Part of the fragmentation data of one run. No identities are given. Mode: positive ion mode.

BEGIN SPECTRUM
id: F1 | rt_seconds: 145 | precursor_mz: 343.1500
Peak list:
163.0751 1000; 105.0340 493
164.0812 202; 341.0618 62
341.2711 58; 145.0652 52
319.9867 50; 230.0602 49
165.0732 45; 320.0432 45
157.1054 43; 95.0127 40
132.1023 40; 285.0532 40
291.1595 40; 321.0363 40
151.0284 35; 267.9770 33
323.0430 33; 247.0826 32
236.1242 31; 261.0739 31
341.1094 31; 245.0647 29
116.9856 28; 195.0631 28
294.9634 28; 285.0232 27
END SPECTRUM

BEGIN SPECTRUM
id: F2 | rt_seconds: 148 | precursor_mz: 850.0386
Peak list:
808.0044 1000; 850.0445 499
809.0087 127; 675.9774 100
810.0059 54; 348.9691 51
563.9706 49; 175.9897 46
543.9523 43; 431.9526 40
246.9217 36; 808.9644 36
319.9321 34; 337.1000 32
379.0345 32; 703.9852 32
245.9337 30; 161.0354 29
238.9587 29; 655.9761 29
289.9366 28; 622.0121 28
808.5806 28; 169.9522 27
264.9968 27; 340.9356 27
631.8942 26; 635.9496 26
END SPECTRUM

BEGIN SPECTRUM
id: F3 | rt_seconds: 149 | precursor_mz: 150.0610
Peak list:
105.0334 1000; 150.0641 549
95.0484 141; 89.0565 130
148.0626 83; 77.0394 75
146.0359 69; 96.0424 64
106.0374 64; 98.9941 50
END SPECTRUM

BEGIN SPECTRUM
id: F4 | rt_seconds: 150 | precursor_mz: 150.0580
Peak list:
105.0335 1000; 121.0276 85
106.0311 71; 147.0324 71
99.0012 67; 135.0328 59
137.0357 57; 105.0031 51
93.0337 43; 131.0699 41
END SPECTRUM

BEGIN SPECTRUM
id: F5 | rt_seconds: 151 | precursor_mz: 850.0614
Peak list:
808.0023 1000; 809.0132 136
675.9828 50; 765.9680 48
245.9325 43; 807.8803 38
451.9398 35; 768.0076 34
221.0571 31; 583.9661 31
317.9363 30; 339.9170 30
471.9641 27; 655.9756 26
431.9574 25; 467.9113 25
481.7607 25; 676.9791 25
173.0717 24; 552.4515 24
583.8994 24; 735.5558 24
156.0386 23; 212.8954 22
238.9504 22; 421.8340 22
581.4978 22; 243.9366 21
END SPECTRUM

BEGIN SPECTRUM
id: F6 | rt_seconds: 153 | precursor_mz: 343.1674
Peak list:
163.0749 1000; 164.0784 137
105.0330 133; 149.0550 30
269.0563 25; 133.0894 24
307.0222 24; 101.0561 22
100.0757 21; 302.0030 21
END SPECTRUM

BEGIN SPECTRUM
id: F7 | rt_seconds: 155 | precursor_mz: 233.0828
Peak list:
215.0258 1000; 105.0390 731
124.0730 635; 151.0508 538
217.9925 519; 147.1146 462
106.0339 442; 139.0735 442
150.0620 442; 166.9919 442
225.0638 442; 215.1431 423
217.1182 346; 171.0997 327
123.1143 308; 219.8014 308
END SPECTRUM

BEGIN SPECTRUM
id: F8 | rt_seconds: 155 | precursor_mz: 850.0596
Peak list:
807.9982 1000; 850.0474 297
809.0073 179; 675.9833 135
523.9512 83; 676.9836 77
543.9639 73; 563.9738 73
431.9519 69; 807.8516 68
175.9847 58; 254.9586 54
173.0853 49; 243.9415 49
564.9596 44; 670.5497 44
229.0757 43; 317.9473 42
177.9828 40; 244.8553 40
342.0927 40; 686.9141 40
765.9845 40; 838.7431 40
808.9358 38; 255.9292 37
260.9713 37; 457.9375 37
END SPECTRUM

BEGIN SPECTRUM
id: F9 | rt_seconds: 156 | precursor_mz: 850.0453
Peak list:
808.0035 1000; 850.0432 243
809.0003 201; 675.9847 84
810.0043 79; 635.9661 67
411.9427 58; 583.9752 54
299.9331 52; 451.9526 46
765.9354 46; 173.9918 46
693.9802 45; 327.9802 40
543.9661 40; 793.6813 40
245.9347 39; 807.8690 39
471.9621 36; 317.9354 35
220.9794 33; 281.1137 32
233.9641 31; 243.9447 31
385.7795 31; 510.9278 31
329.9738 29; 246.9946 28
END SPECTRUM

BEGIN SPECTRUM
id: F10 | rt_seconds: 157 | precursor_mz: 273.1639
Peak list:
273.1679 1000; 159.1250 127
136.0543 111; 225.0476 111
237.0870 108; 163.1457 98
98.0599 95; 123.0865 95
257.2249 95; 263.0760 91
233.1092 82; 242.8970 78
87.0403 72; 175.0611 72
193.0907 72; 198.0844 72
206.9186 72; 106.0402 69
115.9610 69; 139.0714 69
238.1576 69; 232.2191 65
237.1804 62; 255.1729 59
235.2008 56; 189.0111 52
223.0710 52
END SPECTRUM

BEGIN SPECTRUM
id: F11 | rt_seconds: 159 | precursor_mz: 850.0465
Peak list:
808.0043 1000; 850.0497 413
808.9937 274; 675.9826 82
563.9626 67; 319.9312 60
431.9438 54; 140.0676 47
655.9622 47; 245.9330 41
693.9906 41; 182.9691 40
256.9484 40; 254.9718 35
543.9523 34; 729.8652 33
808.1187 32; 369.9745 30
239.9526 29; 471.9611 29
523.9440 28; 765.9828 28
775.9840 28; 151.0742 27
260.8928 27; 224.9483 26
451.9379 26; 676.9326 26
END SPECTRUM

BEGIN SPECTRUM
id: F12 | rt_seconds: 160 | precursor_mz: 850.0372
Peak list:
807.9993 1000; 809.0023 345
675.9841 165; 543.9647 110
655.9733 84; 563.9706 83
693.9933 76; 766.1202 59
337.9454 57; 478.7121 56
451.9579 55; 411.9366 50
319.9383 49; 765.9586 49
533.4849 46; 626.8239 46
807.8524 46; 212.9119 43
353.1868 43; 451.0118 43
631.2889 43; 175.9786 42
243.9352 42; 403.9507 42
427.1282 42; 480.8815 42
635.7150 42; 676.5226 42
END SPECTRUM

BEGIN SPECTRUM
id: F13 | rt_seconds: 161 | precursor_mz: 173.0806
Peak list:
173.0782 1000; 150.0129 179
158.0132 46; 136.9383 38
136.9639 38; 99.0779 27
END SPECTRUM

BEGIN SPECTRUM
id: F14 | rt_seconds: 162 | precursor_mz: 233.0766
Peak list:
233.0766 1000; 105.0343 192
209.2637 139; 215.0227 103
151.1083 84; 198.1273 84
219.0256 84; 197.0074 78
217.0312 78; 218.0715 78
230.9324 75; 175.1111 72
111.0435 70; 209.0336 67
217.0585 67; 98.0564 61
163.0796 59; 177.0052 59
133.0314 56; 159.0232 56
199.1298 50; 225.0591 47
162.0078 45
END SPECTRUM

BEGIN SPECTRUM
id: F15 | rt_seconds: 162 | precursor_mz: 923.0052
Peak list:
923.0128 1000; 789.9890 723
677.9764 520; 247.9314 363
565.9598 296; 321.9290 181
341.9352 106; 453.9492 104
790.9922 103; 433.9452 97
678.9766 90; 245.9356 85
250.9136 82; 657.9741 78
319.9365 69; 675.9782 69
545.9581 62; 431.9500 61
451.9565 61; 342.9227 60
655.9705 58; 256.9663 57
229.9208 57; 543.9587 56
808.0057 54; 266.9269 53
566.9527 48; 339.9391 46
END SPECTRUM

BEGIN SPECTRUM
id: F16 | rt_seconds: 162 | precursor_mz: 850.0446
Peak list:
808.0004 1000; 850.0417 229
809.0003 140; 675.9785 120
693.9887 54; 563.9678 53
185.9485 48; 247.9308 45
248.9246 45; 431.9486 44
655.9363 42; 444.4476 41
676.9849 41; 808.3397 41
161.9518 40; 808.2383 37
765.9290 34; 310.9388 33
571.5259 33; 129.0983 31
291.9333 31; 169.0944 30
183.9398 30; 319.9285 30
695.9847 28; 209.0941 27
212.9168 27; 234.9997 27
END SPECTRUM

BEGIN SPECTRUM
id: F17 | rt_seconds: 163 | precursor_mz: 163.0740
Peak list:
163.0747 1000; 105.0345 512
160.0700 84; 97.9978 78
93.9983 56; 98.9860 56
107.0667 54; 141.0362 48
151.0731 48; 106.9130 45
106.0407 39
END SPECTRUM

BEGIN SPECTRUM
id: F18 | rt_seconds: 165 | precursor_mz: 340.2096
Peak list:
338.1093 1000; 163.0759 344
89.0600 129; 105.0335 86
85.1024 57; 338.0473 57
277.9572 47; 132.8957 44
164.1052 42; 284.1113 42
313.2996 42; 196.0827 41
179.0125 38; 181.0763 38
337.9806 38; 133.0798 37
262.9647 37; 157.1208 35
293.0957 35; 323.8955 33
163.0445 32; 225.0200 32
177.1147 30; 191.0200 30
255.1247 30; 327.1971 30
113.1346 29; 173.0104 29
END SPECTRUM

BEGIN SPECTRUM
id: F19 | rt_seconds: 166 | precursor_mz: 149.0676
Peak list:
105.0329 1000; 87.0444 97
109.9440 69; 131.0688 52
106.0349 50; 118.0266 50
119.0860 48; 136.9268 43
END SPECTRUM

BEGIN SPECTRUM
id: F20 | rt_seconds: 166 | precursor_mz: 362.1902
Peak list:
163.0755 1000; 164.0788 215
105.0336 134; 104.0468 45
90.0638 32; 89.0614 31
173.0791 29; 222.1980 28
197.0257 27; 145.8313 25
266.1470 23; 99.1182 22
150.0578 22; 243.1027 22
244.0497 22; 260.0240 22
265.1365 21; 299.0389 21
END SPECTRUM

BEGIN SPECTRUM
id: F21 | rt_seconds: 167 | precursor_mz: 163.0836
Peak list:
105.0336 1000; 137.0527 408
149.0656 400; 107.0710 339
144.0569 277; 136.9893 254
106.0363 215; 134.0585 208
152.0113 208; 158.0752 177
93.0374 154; 145.0150 138
152.9757 131
END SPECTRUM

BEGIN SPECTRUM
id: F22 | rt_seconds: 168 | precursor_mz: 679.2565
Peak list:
365.1351 1000; 337.1083 387
597.9525 317; 366.1384 173
338.1074 113; 422.1932 88
301.1613 76; 367.1573 67
620.9611 63; 341.9437 58
342.1021 56; 217.0880 54
179.9472 52; 640.9916 49
485.9361 45; 676.1324 45
313.0670 43; 333.9156 43
581.9285 43; 677.1947 43
228.0023 41; 464.7516 41
541.9565 41; 241.0170 40
465.9301 40; 656.8754 40
181.0963 38; 186.9575 38
END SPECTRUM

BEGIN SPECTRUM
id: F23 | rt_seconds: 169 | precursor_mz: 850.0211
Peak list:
807.9991 1000; 809.0273 122
675.9974 64; 210.0138 50
655.9692 50; 338.9395 42
299.9244 37; 175.9657 34
384.9493 34; 405.4783 34
516.0044 34; 693.9912 33
807.8558 33; 349.2080 32
593.9048 31; 248.9273 30
533.0388 30; 676.9759 30
269.9294 29; 456.3275 29
543.9594 29; 729.9052 29
766.9670 29; 429.0935 28
183.9580 27; 208.9196 27
755.6275 27; 807.8171 27
END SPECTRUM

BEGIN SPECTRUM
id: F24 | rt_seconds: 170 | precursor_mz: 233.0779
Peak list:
233.0789 1000; 215.0190 168
111.0433 113; 183.0717 106
222.9468 106; 212.9566 92
105.0321 89; 148.1109 86
174.0718 86; 177.0089 82
182.0036 82; 86.0972 79
101.0619 79; 129.0530 79
163.0442 79; 148.0339 75
160.0948 68; 135.1188 65
190.0944 65; 207.0184 65
177.0919 62; 199.0985 62
163.0125 58; 207.0471 55
231.0236 55
END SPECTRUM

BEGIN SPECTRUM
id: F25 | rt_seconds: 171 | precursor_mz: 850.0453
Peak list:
808.0012 1000; 850.0502 195
809.0098 184; 243.9428 126
675.9814 121; 808.9661 84
563.9761 63; 583.9791 57
811.0047 54; 245.9356 48
655.9854 48; 628.8887 44
657.3671 44; 574.0239 43
791.0030 43; 670.0130 41
810.0068 41; 675.9133 40
318.6963 39; 680.1279 38
273.9204 33; 451.9471 33
705.0786 33; 446.9029 32
453.8564 32; 456.9407 32
492.9215 32; 501.0115 32
END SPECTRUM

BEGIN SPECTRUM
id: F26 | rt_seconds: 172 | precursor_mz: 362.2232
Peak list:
163.0759 1000; 164.0780 322
105.0346 125; 149.0215 78
89.0606 67; 124.0807 60
165.0809 49; 106.0388 43
174.0457 40; 277.0781 39
107.0693 36; 340.9775 32
111.0791 31; 153.0889 29
325.0773 29; 229.0375 29
217.0829 27; 360.2680 27
238.1112 25; 345.2919 25
99.1155 24; 209.9451 24
235.0879 23; 360.2239 23
91.0513 22; 132.0872 22
259.1191 22; 354.1648 22
END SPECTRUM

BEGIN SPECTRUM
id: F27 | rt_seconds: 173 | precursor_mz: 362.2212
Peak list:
163.0748 1000; 164.0771 256
105.0340 86; 149.0218 81
165.0855 73; 167.0314 55
89.0590 52; 235.0564 43
242.0374 39; 334.0900 39
146.0943 35; 107.0534 34
177.1127 34; 247.0867 31
99.0444 28; 158.0509 28
217.1163 28; 248.0768 28
81.0354 26; 227.1404 26
266.1468 26; 106.0352 25
133.0879 25; 316.2222 25
343.1427 24; 343.2748 24
185.0627 23; 342.2877 22
END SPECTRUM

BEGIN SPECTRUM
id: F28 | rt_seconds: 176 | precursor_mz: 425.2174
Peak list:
425.2139 1000; 152.9930 145
365.1859 122; 216.0291 87
223.0967 78; 255.0341 76
158.0172 73; 388.6625 73
405.1662 73; 210.0660 69
220.8736 67; 216.9462 64
237.0481 64; 133.0817 62
180.9390 62; 279.0826 62
151.0790 60; 161.0811 57
237.9526 55; 331.2218 55
340.9711 55; 383.2055 55
185.0973 53; 423.1208 53
111.9665 48; 162.9910 48
198.9956 48; 213.0365 48
END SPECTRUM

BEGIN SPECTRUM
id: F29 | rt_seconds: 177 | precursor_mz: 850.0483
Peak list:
807.9974 1000; 850.0430 150
808.9985 111; 675.9895 83
810.0002 72; 227.9301 67
543.9514 50; 693.9819 47
523.9482 41; 317.9547 39
266.1964 38; 359.1838 38
721.6439 36; 255.8351 35
361.0659 34; 524.2649 34
479.1382 33; 675.8840 32
245.9340 31; 451.9665 30
250.9209 29; 265.2000 29
339.9620 29; 449.9680 29
660.8480 29; 288.0066 27
635.9650 27; 750.4045 27
END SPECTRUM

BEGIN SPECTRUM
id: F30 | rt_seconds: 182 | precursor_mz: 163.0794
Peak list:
163.0758 1000; 105.0337 990
149.0682 127; 135.1156 124
100.0291 111; 106.0358 101
107.0476 94; 134.8845 88
83.0840 81; 140.0697 81
77.0374 72; 102.9640 72
121.0755 65; 117.9761 62
140.0251 59; 140.9922 55
END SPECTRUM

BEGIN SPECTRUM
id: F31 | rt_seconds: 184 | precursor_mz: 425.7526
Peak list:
188.1028 1000; 133.0841 939
180.9890 879; 366.1406 863
89.0580 636; 288.0274 621
110.1442 545; 367.1858 530
423.2565 515; 417.7241 485
363.3304 470; 153.0001 455
165.0219 455; 170.1992 455
365.1847 455; 422.4424 455
331.2050 440; 166.0800 424
423.2142 409; 143.0042 394
226.0211 394; 226.1652 394
280.1588 394; 317.9394 394
349.1935 394; 375.9591 394
417.6985 394; 165.1663 379
END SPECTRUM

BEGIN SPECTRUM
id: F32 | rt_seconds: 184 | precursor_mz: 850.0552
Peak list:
808.0009 1000; 850.0503 190
809.0043 144; 675.9740 126
583.9742 75; 319.9296 65
655.9671 65; 635.9651 57
694.0032 52; 563.9714 45
245.9377 45; 807.8899 38
250.9122 37; 620.6280 37
713.0860 37; 175.9853 35
431.9559 34; 848.4637 33
359.9533 32; 457.9946 31
391.9488 29; 451.9516 29
386.7413 28; 393.9688 28
806.8707 28; 522.0339 27
704.9044 27; 765.9500 27
END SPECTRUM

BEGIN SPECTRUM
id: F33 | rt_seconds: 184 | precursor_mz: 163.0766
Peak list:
163.0753 1000; 105.0340 785
93.9235 88; 146.0680 88
139.9840 80; 84.9591 74
150.9882 74; 116.9374 69
119.0844 64; 111.0056 53
98.9872 50; 109.0178 48
END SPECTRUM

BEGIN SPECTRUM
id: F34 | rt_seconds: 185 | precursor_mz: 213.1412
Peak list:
213.1427 1000; 195.1257 133
129.0485 89; 142.0854 72
145.0439 70; 167.1078 65
180.0992 63; 181.1342 52
75.0337 50; 150.0588 50
96.0875 48; 167.0215 48
172.0039 48; 121.0269 46
131.0270 46; 155.0712 46
111.0428 44; 163.0719 44
179.1054 44; 106.0360 43
158.9901 43; 211.0733 43
190.0033 41; 96.0476 39
169.1147 37; 194.0566 37
84.9610 35; 138.9971 35
END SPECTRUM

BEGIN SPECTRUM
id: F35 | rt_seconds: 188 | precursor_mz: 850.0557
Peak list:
808.0013 1000; 808.9999 218
850.0432 180; 675.9843 114
543.9568 95; 319.9285 74
299.9269 72; 765.9550 72
431.9496 66; 185.9492 65
472.9364 63; 635.9739 60
567.3185 59; 626.7003 53
841.3719 53; 140.0511 51
216.9524 50; 236.9598 50
245.9348 48; 134.9579 47
471.9670 47; 493.9742 45
676.9930 45; 278.9719 42
356.1511 42; 419.1227 42
467.4298 42; 705.3972 42
END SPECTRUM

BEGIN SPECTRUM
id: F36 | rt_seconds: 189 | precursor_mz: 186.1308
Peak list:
163.1153 1000; 181.1244 568
186.1333 333; 79.0220 102
145.1040 96; 162.1029 92
182.1257 82; 75.0254 80
167.1158 78; 77.0283 76
86.0972 72; 164.1203 68
177.0072 66; 117.9804 60
164.1018 60; 95.0115 54
127.0956 54; 93.0376 52
129.0178 52; 84.9603 50
118.9693 50; 143.9587 50
151.0381 50; 165.0283 50
111.0848 48; 102.0017 46
117.0009 46; 167.1409 44
END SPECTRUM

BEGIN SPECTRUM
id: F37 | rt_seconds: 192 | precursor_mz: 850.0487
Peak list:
808.0020 1000; 809.0157 166
675.9789 151; 245.9372 103
850.0428 101; 471.9518 71
807.9196 52; 300.9312 47
528.8952 45; 807.4398 40
524.5358 38; 677.9866 36
469.0505 35; 523.9742 35
790.0016 35; 452.3407 34
676.9993 33; 809.9949 33
563.9626 32; 807.8348 32
247.9249 31; 78.9978 30
89.9216 30; 365.1769 30
193.9918 29; 583.9141 29
389.9881 28; 557.0007 28
END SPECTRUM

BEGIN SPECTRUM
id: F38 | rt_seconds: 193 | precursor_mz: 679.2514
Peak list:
365.1384 1000; 337.1050 628
366.1375 217; 338.1129 168
597.9582 105; 337.1799 60
368.1708 50; 619.9932 50
252.9254 49; 285.1044 49
469.7224 49; 368.9856 47
359.2498 46; 219.0974 44
284.9572 44; 310.9265 44
367.1496 44; 592.9799 43
363.9750 41; 601.5395 41
339.1186 40; 425.2131 40
250.1191 38; 183.0238 37
224.0077 37; 318.0435 37
490.9502 37; 556.5143 37
END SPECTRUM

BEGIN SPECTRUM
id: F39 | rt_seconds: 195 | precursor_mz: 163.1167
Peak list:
105.0333 1000; 137.0548 218
79.0210 203; 160.0736 163
127.0965 139; 131.8321 139
149.0661 134; 92.9492 129
148.0596 129; 106.0378 124
128.0469 124; 145.0650 124
160.0263 109; 106.9312 79
END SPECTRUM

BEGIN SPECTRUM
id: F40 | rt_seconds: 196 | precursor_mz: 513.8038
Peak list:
505.2910 1000; 133.0872 959
177.1140 616; 265.1644 495
295.7178 495; 353.2195 495
205.0390 465; 89.0558 455
351.2100 414; 247.1093 394
503.3218 384; 494.8036 374
475.0876 354; 447.0244 344
445.0279 333; 95.0148 323
211.1178 323; 511.1665 323
276.1546 313; 479.2392 313
488.1862 313; 105.0353 303
296.8667 303; 505.2439 303
511.3306 303; 163.0306 293
428.9756 293; 486.1879 293
END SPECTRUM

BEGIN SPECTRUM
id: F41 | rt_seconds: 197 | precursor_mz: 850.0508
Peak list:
808.0012 1000; 850.0478 269
809.0093 176; 543.9563 65
675.9815 58; 563.9628 55
693.9845 54; 320.0312 50
655.9727 50; 245.9362 45
471.9953 43; 359.9495 42
503.9518 39; 808.9473 38
299.9295 36; 537.3870 35
438.0250 34; 105.0353 33
161.0316 33; 324.8844 33
846.8918 33; 651.5287 32
675.9226 32; 728.0772 32
307.2854 31; 359.8618 31
593.1531 31; 685.2698 31
END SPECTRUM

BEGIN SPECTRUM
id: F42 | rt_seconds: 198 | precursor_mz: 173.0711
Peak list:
150.0101 1000; 157.0870 715
82.0587 472; 83.0511 472
125.9920 472; 170.0506 414
88.9506 386; 116.0558 386
115.0731 372; 154.1339 372
155.0974 343; 127.0875 300
151.9377 300; 153.0221 272
131.9280 257
END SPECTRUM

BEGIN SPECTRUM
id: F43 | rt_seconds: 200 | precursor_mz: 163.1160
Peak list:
105.0333 1000; 163.1140 674
160.0737 179; 137.0529 161
149.0970 152; 151.0431 147
140.0530 143; 123.9781 130
128.0517 130; 161.0551 130
95.0027 121; 107.0832 121
143.9984 116; 91.0390 112
127.0925 112; 141.9744 98
152.0793 98; 107.0279 94
149.0649 94; 150.9101 80
148.8898 71
END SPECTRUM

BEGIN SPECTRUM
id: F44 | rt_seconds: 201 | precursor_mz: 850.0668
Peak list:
807.9993 1000; 809.0079 194
675.9835 110; 810.0042 80
583.9774 43; 248.9155 39
254.9689 38; 765.9391 38
807.7385 38; 452.9467 35
245.9353 34; 543.9577 31
495.2632 29; 471.9561 28
589.3032 28; 194.0069 27
340.9173 27; 345.0432 26
360.0266 26; 451.9421 26
523.9568 26; 339.9420 25
559.2090 25; 567.1717 25
730.6019 25; 277.0265 25
587.1063 25; 655.9694 25
END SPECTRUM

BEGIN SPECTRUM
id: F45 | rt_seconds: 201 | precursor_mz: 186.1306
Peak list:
163.1141 1000; 181.1241 612
186.1337 337; 145.1048 211
164.1152 194; 75.0256 169
127.0955 148; 95.0179 105
179.9798 104; 93.0376 90
79.0207 79; 153.0598 70
166.0772 63; 158.9939 58
145.9362 56; 103.0592 55
159.0878 53; 97.0309 46
167.1513 46; 171.1430 44
117.0739 43; 139.0806 43
163.0034 40; 181.0820 40
134.9726 38; 161.9730 38
173.9823 37; 115.0616 35
END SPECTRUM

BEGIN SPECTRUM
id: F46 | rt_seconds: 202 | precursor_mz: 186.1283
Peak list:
163.1140 1000; 181.1248 653
186.1310 313; 93.0381 81
182.1257 79; 164.1186 78
145.1056 73; 127.0966 71
79.0214 62; 75.0268 61
145.0703 43; 139.0789 37
181.0550 35; 104.0004 32
105.0318 32; 147.0823 30
166.0453 30; 170.8583 29
75.0453 29; 140.0706 27
116.9978 26; 177.1287 24
102.0395 23; 128.0746 23
121.0744 22; 161.1004 22
125.0277 22; 157.0238 22
END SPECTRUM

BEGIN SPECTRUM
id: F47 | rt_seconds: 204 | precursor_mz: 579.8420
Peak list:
571.3435 1000; 133.0843 658
337.0978 471; 177.1168 368
89.0601 316; 571.8358 264
388.1850 252; 528.3184 239
406.9761 232; 102.0684 213
230.1528 206; 327.1245 206
493.0069 206; 446.5021 200
507.2204 200; 541.2900 200
420.9832 194; 469.0071 181
245.0764 174; 481.0204 174
221.1161 168; 282.2097 168
289.8947 161; 332.8919 161
194.9510 155; 246.9846 155
263.0507 155; 472.8389 155
END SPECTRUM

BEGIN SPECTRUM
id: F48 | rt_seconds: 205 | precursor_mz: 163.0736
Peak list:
163.0752 1000; 105.0336 565
137.0558 331; 149.0657 155
86.9972 99; 103.0771 86
75.0301 83; 151.0713 79
139.9788 77; 118.0766 68
146.0637 65; 145.1090 56
128.0946 52; 106.0357 43
115.0523 43; 159.0114 43
83.0853 38
END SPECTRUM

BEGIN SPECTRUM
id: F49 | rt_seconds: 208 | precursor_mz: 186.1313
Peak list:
163.1142 1000; 181.1257 768
186.1299 526; 145.1053 285
127.0932 153; 164.1199 64
79.0208 58; 125.0623 55
167.0205 52; 117.9802 49
117.0729 44; 146.1071 43
146.0706 42; 172.0314 39
182.1222 39; 93.0391 37
118.9374 37; 163.0593 36
165.9725 35; 128.0955 34
109.1023 33; 111.0450 33
75.0280 31; 175.0709 31
94.0355 30; 128.9517 30
162.1041 29; 159.0772 28
END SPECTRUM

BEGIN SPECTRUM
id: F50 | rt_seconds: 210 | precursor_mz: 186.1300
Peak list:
163.1146 1000; 181.1252 873
186.1325 450; 107.0532 215
145.1070 196; 127.0912 146
75.0267 106; 93.0346 94
117.9794 94; 164.1184 89
162.0136 68; 182.1338 55
158.8764 49; 164.0643 46
170.9751 45; 127.0593 44
169.0797 38; 94.0402 35
130.0450 35; 133.0993 35
170.0536 35; 98.0669 34
181.0073 34; 76.9992 33
161.1109 33; 86.0598 31
182.0107 29; 89.0409 26
END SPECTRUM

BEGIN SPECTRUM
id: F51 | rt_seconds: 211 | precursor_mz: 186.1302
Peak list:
181.1239 1000; 163.1150 851
186.1288 445; 127.0916 195
75.0243 179; 145.1067 171
140.0713 149; 164.1174 149
181.0110 149; 182.1225 128
121.0677 123; 183.1293 120
93.0365 112; 163.9439 109
128.0975 96; 174.0900 91
97.0946 88; 155.0356 85
122.0160 83; 118.9684 80
181.0958 80; 80.0220 75
95.0153 75; 117.9816 69
146.1022 69; 167.1096 69
164.0584 67; 165.1170 67
END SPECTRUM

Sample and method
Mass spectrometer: maXis
Study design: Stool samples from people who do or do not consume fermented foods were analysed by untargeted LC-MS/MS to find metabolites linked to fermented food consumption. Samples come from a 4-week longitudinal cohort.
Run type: blank
Study: Danone fermentation study
Keywords: fecal, fermentation, fermented foods
